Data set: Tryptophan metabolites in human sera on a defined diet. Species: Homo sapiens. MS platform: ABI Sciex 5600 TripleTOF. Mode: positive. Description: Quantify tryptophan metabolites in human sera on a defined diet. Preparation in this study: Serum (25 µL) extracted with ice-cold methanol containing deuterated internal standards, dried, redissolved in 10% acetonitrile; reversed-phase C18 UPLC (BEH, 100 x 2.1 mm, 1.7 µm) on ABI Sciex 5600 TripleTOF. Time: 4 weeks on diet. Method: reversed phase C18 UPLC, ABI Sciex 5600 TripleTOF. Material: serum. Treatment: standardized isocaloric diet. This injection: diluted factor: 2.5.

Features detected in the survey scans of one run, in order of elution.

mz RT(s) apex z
215.149 524 2.8e2 -
121.113 524 2.2e2 -
352.286 524 1.3e2 -
70.996 524 9.8e1 -
256.188 524 7.8e1 -
113.116 524 7.0e1 -
185.135 527 6.5e2 -
233.103 527 1.7e2 -
226.134 527 1.0e2 -
144.010 527 7.3e1 -
113.070 527 7.2e1 -
227.083 529 7.1e2 -
294.271 529 1.1e2 -
293.169 531 5.6e2 -
335.163 531 4.6e2 -
391.329 531 3.2e2 -
237.136 531 2.9e2 -
235.194 531 2.7e2 -
251.154 531 2.5e2 -
279.124 531 2.4e2 -
279.189 531 2.2e2 -
278.203 531 2.0e2 -
170.136 531 1.7e2 -
195.156 531 1.7e2 -
371.357 531 1.5e2 -
203.165 531 1.4e2 -
241.170 531 1.3e2 -
368.285 531 1.2e2 -
370.398 531 1.2e2 -
163.092 531 9.9e1 -
199.190 531 9.3e1 -
179.160 531 9.1e1 -
224.094 531 8.7e1 -
183.121 531 7.9e1 -
232.204 531 6.6e1 -
159.131 531 6.2e1 -
179.125 534 3.5e2 -
359.211 534 3.3e2 -
151.126 534 2.3e2 -
133.113 534 1.6e2 -
